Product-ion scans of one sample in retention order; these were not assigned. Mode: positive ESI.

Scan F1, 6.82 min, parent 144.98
62.930=0.109 85.029=0.030 86.061=0.039 98.061=0.021 103.956=0.068 121.967=1.000 144.983=0.051

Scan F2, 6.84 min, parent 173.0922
81.046=0.026 95.061=0.213 109.040=0.007 109.077=0.070 111.056=0.020 114.056=0.016 125.072=0.046 137.072=0.225 138.075=0.010 155.082=0.269 156.085=0.018 173.093=1.000

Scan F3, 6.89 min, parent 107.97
53.070=0.212 59.024=0.216 67.055=0.410 79.055=0.609 80.051=1.000 89.872=0.222 91.039=0.556 91.055=0.491 107.967=0.408

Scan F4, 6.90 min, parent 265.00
84.045=0.047 122.072=0.039 196.967=0.025 223.978=0.543 237.993=0.024 241.988=1.000 256.004=0.340

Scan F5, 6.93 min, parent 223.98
101.951=0.335 119.961=0.187 120.081=0.092 136.043=0.055 137.972=0.093 142.977=0.287 149.024=0.570 150.027=0.071 160.988=1.000 173.061=0.047 177.056=0.218 178.998=0.372 179.033=0.066 182.049=0.313 184.002=0.048 196.966=0.083 207.058=0.056 223.978=0.076

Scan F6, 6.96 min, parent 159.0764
72.045=0.036 81.046=0.026 82.053=0.043 83.061=0.027 85.029=0.157 95.061=0.142 98.061=0.080 111.056=0.304 112.076=0.026 113.060=0.024 114.056=0.026 123.056=0.287 140.071=0.093 141.066=1.000 142.070=0.046 159.077=0.299

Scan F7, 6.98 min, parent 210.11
56.051=0.037 58.066=0.024 74.061=1.000 107.050=0.175 137.060=0.059 149.060=0.023 152.048=0.053 175.076=0.186 186.951=0.026 192.102=0.081 210.113=0.983

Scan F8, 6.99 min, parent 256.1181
60.046=1.000 90.056=0.124 137.060=0.048 177.055=0.055 220.097=0.022 238.108=0.031 256.119=0.490

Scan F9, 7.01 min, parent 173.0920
81.046=0.023 95.061=0.207 96.065=0.006 109.077=0.051 111.056=0.015 125.072=0.046 137.071=0.197 138.075=0.006 155.082=0.272 156.085=0.011 173.093=1.000

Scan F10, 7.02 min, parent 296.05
59.050=0.036 59.062=0.033 61.030=0.025 88.077=0.146 109.062=0.034 149.976=0.029 162.104=0.033 168.042=0.044 184.020=0.695 223.979=0.058 240.083=0.419 241.989=0.056 250.988=1.000 269.036=0.653 278.125=0.040

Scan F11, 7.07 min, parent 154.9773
58.066=0.039 59.074=0.020 69.962=0.075 95.061=0.597 109.102=0.031 110.988=0.035 113.952=0.035 131.962=0.702 136.052=0.036 149.973=1.000 154.978=0.091

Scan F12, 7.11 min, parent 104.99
58.066=0.345 60.082=1.000 61.085=0.054 88.077=0.079

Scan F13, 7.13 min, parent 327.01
98.985=1.000 174.993=0.574 251.001=0.192 327.008=0.034

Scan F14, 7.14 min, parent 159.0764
70.066=0.025 72.082=0.026 81.046=0.066 82.054=0.023 95.061=0.121 98.976=0.022 111.056=0.480 112.060=0.020 112.076=0.021 116.048=0.289 116.986=0.029 118.968=0.024 123.056=0.538 124.060=0.029 134.997=0.023 141.066=1.000 142.070=0.047 159.077=0.091

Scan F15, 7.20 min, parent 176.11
118.087=0.256 129.105=1.000 132.021=0.031 140.080=0.033 149.024=0.096 158.090=0.025

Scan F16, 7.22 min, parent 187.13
83.086=0.101 88.022=0.788 104.993=0.337 105.049=0.039 130.939=0.018 142.069=0.048 170.082=0.016 187.127=1.000

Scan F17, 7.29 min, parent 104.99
58.066=0.429 60.082=1.000 61.085=0.045 70.066=0.051 88.077=0.154

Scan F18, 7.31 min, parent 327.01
98.985=1.000 174.993=0.529 251.001=0.224 327.010=0.038

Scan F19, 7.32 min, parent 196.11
89.061=0.044 131.962=0.232 133.086=0.021 138.056=1.000 139.059=0.046 149.973=0.328 154.978=0.693 155.982=0.025 167.983=0.020 172.989=0.596 173.993=0.025

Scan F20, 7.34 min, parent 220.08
149.024=0.005 203.144=0.006 205.159=0.058 220.078=1.000

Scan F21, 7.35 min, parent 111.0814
55.055=0.011 57.053=0.097 69.071=0.036 70.041=0.100 70.066=0.075 83.061=0.015 95.061=0.473 101.070=0.052 111.082=1.000

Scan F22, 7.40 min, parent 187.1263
83.087=0.117 88.023=0.862 104.993=0.325 105.049=0.039 130.939=0.036 142.069=0.043 187.127=1.000

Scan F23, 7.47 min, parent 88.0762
70.066=0.244 72.045=0.078 72.082=0.122 88.077=1.000

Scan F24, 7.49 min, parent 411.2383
59.062=0.206 145.102=0.113 189.092=0.088 207.102=0.163 219.102=0.225 299.168=0.102 309.186=0.079 311.202=0.081 321.185=0.137 327.197=0.181 339.197=0.419 345.207=0.126 357.207=0.759 358.213=0.120 375.218=1.000 376.222=0.127 393.229=0.581 411.239=0.742

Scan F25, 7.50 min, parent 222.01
58.066=0.376 91.055=0.043 98.976=0.382 116.987=0.429 119.050=0.350 134.997=0.321 135.045=0.047 138.056=0.040 140.002=0.305 149.024=0.080 158.013=0.581 163.040=0.096 176.024=0.050 177.055=0.050 178.123=1.000 179.126=0.034 180.979=0.140 198.989=0.122

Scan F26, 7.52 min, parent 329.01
98.985=1.000 104.993=0.038 174.993=0.390 176.990=0.194 247.004=0.044 251.000=0.061 252.998=0.140 329.006=0.041

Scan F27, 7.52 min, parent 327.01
98.985=1.000 174.993=0.704 251.001=0.271 327.009=0.043

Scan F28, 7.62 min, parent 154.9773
58.066=0.030 69.962=0.054 95.061=0.433 110.061=0.034 110.988=0.027 131.962=0.591 149.973=1.000 154.978=0.080

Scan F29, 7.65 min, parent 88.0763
70.066=0.237 72.045=0.073 72.082=0.112 88.077=1.000

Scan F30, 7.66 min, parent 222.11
58.066=0.081 98.976=0.438 116.987=0.499 119.050=0.100 130.050=0.020 134.997=0.373 140.002=0.320 149.024=0.108 153.008=0.034 158.013=0.626 159.016=0.013 176.024=0.057 177.056=0.048 178.099=0.016 178.123=0.262 180.979=0.133 198.990=0.113 222.113=1.000

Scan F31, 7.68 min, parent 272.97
74.039=0.057 96.028=0.075 107.967=0.226 113.843=0.057 232.072=0.235 272.971=1.000

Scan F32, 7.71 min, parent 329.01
98.985=1.000 104.993=0.046 116.996=0.024 174.993=0.357 176.990=0.160 247.006=0.046 251.001=0.060 252.998=0.122 329.007=0.031

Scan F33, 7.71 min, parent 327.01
98.985=1.000 174.993=0.761 251.001=0.297 327.010=0.034

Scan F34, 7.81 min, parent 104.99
58.066=1.000 59.070=0.060 60.082=0.054 88.077=0.035

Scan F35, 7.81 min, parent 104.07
58.066=1.000 59.070=0.021 60.082=0.063 104.071=0.257

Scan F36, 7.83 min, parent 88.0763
70.066=0.229 72.045=0.072 72.082=0.142 88.077=1.000

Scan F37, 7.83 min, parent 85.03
55.019=0.115 57.035=0.323 58.066=0.021 68.038=0.030 85.029=1.000

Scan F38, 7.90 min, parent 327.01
98.985=1.000 174.993=0.600 251.001=0.235 327.008=0.030

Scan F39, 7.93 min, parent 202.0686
58.066=0.030 72.082=0.082 101.060=0.018 102.092=0.053 112.038=0.760 113.022=0.598 114.055=0.026 118.968=0.026 133.992=0.015 157.050=0.025 159.971=0.059 160.988=0.018 177.981=0.220 178.983=0.026 179.978=0.074 184.098=0.062 185.166=0.019 202.069=1.000

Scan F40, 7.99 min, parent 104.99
58.066=1.000 59.070=0.064 60.082=0.060 72.057=0.022 88.077=0.029

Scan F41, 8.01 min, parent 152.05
58.066=0.102 59.050=0.010 59.074=0.155 89.061=0.069 98.071=0.012 129.933=0.016 131.115=0.010 134.060=0.013 135.056=0.015 143.923=0.009 152.048=1.000

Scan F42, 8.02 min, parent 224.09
101.951=0.050 116.987=0.019 119.961=0.037 120.045=0.062 121.029=0.017 133.065=0.014 138.056=0.037 142.977=0.019 149.024=0.076 160.988=0.132 161.060=0.346 162.064=0.013 164.071=0.045 177.055=0.042 178.998=0.060 206.082=0.297 207.086=0.012 224.093=1.000

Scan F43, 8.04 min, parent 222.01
98.976=0.776 107.050=0.032 116.987=0.705 134.997=0.544 140.002=0.544 149.024=0.112 153.008=0.072 158.013=1.000 176.024=0.136 176.071=0.071 177.055=0.104 180.979=0.219 181.029=0.036 198.990=0.181

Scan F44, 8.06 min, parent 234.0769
88.022=0.086 101.060=0.016 107.968=0.023 112.074=0.185 144.994=0.790 153.901=0.016 173.081=0.107 179.107=0.038 198.864=0.016 199.099=0.017 210.900=0.084 212.877=0.017 217.108=0.328 234.078=1.000

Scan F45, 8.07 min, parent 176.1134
118.087=0.140 128.102=0.023 129.105=1.000 140.080=0.042 149.024=0.156 176.114=0.087

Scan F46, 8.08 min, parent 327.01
98.985=1.000 174.993=0.589 251.001=0.199 327.008=0.028

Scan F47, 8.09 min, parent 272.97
107.968=0.068 212.882=0.050 257.819=0.059 272.970=1.000

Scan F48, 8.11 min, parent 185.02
63.027=0.409 65.023=0.024 85.029=0.105 101.951=0.087 102.969=0.066 119.961=0.062 120.979=0.111 121.006=0.187 122.009=0.057 123.003=1.000 124.006=0.028 125.071=0.027 137.971=0.064 138.990=0.087 185.022=0.131

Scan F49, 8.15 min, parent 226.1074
56.051=0.022 60.046=1.000 90.056=0.116 107.050=0.047 147.045=0.028 190.087=0.040 208.097=0.034 226.108=0.388

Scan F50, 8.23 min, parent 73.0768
56.051=1.000 73.077=0.523

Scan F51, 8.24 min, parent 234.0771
88.022=0.055 112.074=0.193 144.994=0.688 152.032=0.024 155.071=0.018 173.082=0.059 187.883=0.014 210.900=0.057 212.865=0.014 217.108=0.244 218.112=0.014 234.078=1.000

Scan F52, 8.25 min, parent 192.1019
59.050=0.074 61.041=0.086 100.076=0.013 107.050=0.061 107.968=0.058 114.056=0.078 117.071=0.012 132.066=0.013 133.065=0.196 145.065=0.148 145.100=0.012 147.081=0.070 157.064=0.055 161.084=0.014 162.092=0.078 174.092=0.100 175.075=0.021 192.103=1.000

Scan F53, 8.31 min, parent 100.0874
55.055=0.033 59.062=0.540 60.046=0.023 71.061=1.000 72.065=0.021 83.087=0.082 100.088=0.210

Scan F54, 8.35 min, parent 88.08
70.066=0.243 72.045=0.079 72.082=0.196 88.077=1.000

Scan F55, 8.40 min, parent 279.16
57.071=0.120 98.976=0.020 104.993=0.036 149.024=1.000 150.027=0.055 158.997=0.103 167.034=0.027 170.997=0.086 177.008=0.116 189.008=0.173 205.087=0.036 207.019=0.079 237.029=0.026

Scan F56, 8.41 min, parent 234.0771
88.022=0.037 97.065=0.017 112.074=0.150 144.994=0.659 155.071=0.015 173.082=0.050 210.900=0.018 216.124=0.148 217.108=0.219 234.078=1.000

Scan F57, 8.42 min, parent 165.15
88.107=0.356 101.009=0.050 119.020=0.316 120.020=0.045 121.976=0.020 124.025=0.079 133.128=0.025 137.030=0.084 142.035=1.000 143.036=0.142 148.128=0.370 149.131=0.022 160.046=0.181 161.047=0.025

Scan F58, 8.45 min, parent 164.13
78.953=0.021 88.107=0.342 101.009=0.049 102.092=0.039 119.020=0.273 119.979=0.043 120.103=0.076 124.025=0.088 137.030=0.077 142.036=1.000 148.128=0.350 160.046=0.166 164.129=0.948

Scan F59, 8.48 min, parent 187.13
83.087=0.122 88.023=0.719 104.993=0.372 105.049=0.038 142.069=0.037 187.127=1.000

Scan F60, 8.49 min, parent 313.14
91.055=1.000 92.058=0.046 149.024=0.526 150.027=0.027 205.087=0.043 271.941=0.031 289.951=0.176 307.962=0.076

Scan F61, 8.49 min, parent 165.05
88.107=0.465 101.009=0.051 102.092=0.044 119.020=0.298 120.021=0.026 120.103=0.096 121.976=0.020 124.025=0.091 137.030=0.091 142.036=1.000 143.037=0.097 148.128=0.422 160.046=0.196

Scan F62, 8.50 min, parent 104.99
58.066=0.606 60.082=0.526 64.975=0.054 69.071=1.000 70.066=0.543 70.074=0.082 87.082=0.226 88.077=0.822 89.085=0.100

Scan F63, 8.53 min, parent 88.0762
70.066=0.242 72.045=0.083 72.082=0.258 88.077=1.000

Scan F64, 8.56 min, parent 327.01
58.066=0.031 76.077=0.260 98.985=1.000 174.993=0.613 251.001=0.228

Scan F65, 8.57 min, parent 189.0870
81.046=0.043 95.061=0.113 107.061=0.021 109.040=0.056 111.056=0.654 123.056=0.038 125.071=0.046 141.066=0.325 153.066=1.000 154.070=0.039 171.077=0.486 172.081=0.025 189.088=0.138

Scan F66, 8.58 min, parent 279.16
57.071=0.103 98.976=0.043 104.993=0.033 110.976=0.021 116.987=0.032 149.024=1.000 150.027=0.053 158.997=0.269 167.035=0.028 170.997=0.174 177.008=0.267 189.008=0.449 190.011=0.023 205.086=0.048 207.018=0.197 219.019=0.023 237.028=0.050 249.028=0.022

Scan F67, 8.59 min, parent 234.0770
83.062=0.029 112.074=0.162 144.994=0.699 152.033=0.034 173.082=0.032 217.108=0.125 234.078=1.000

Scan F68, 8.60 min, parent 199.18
69.071=0.029 74.097=0.323 98.976=0.209 100.077=0.120 116.973=0.140 116.986=0.226 131.996=0.127 134.997=0.218 152.969=0.044 153.008=0.026 157.975=0.321 158.013=0.062 175.964=0.052 175.986=1.000 176.021=0.036 176.985=0.058 177.006=0.043 199.181=0.332

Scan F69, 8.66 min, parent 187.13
83.087=0.074 88.022=0.744 104.993=0.266 105.049=0.016 141.066=0.036 142.069=0.033 169.062=0.034 187.127=1.000

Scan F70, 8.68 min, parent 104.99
58.066=0.601 60.082=0.382 70.066=0.602 88.077=1.000

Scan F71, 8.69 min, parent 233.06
112.074=0.088 143.032=0.009 144.994=0.359 217.108=0.048 233.064=1.000

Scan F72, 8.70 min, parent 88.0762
70.066=0.253 72.045=0.075 72.082=0.284 88.077=1.000

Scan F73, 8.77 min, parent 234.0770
88.023=0.035 112.074=0.159 144.994=0.613 173.082=0.030 217.108=0.146 234.078=1.000

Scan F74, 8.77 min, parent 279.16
57.071=0.118 98.976=0.044 104.993=0.048 116.987=0.030 149.024=1.000 150.027=0.051 158.997=0.305 167.034=0.023 170.997=0.206 177.008=0.235 189.008=0.395 205.087=0.053 207.018=0.170 219.018=0.023 237.030=0.054 249.029=0.023

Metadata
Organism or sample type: Avena barbata
Acquired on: Q Exactive
Preparation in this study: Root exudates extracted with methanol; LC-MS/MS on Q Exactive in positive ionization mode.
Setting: hydroponic culture
Method: positive mode, MS/MS, Q Exactive
Time: 12 weeks
Material: root exudate
Extract: methanol
Study: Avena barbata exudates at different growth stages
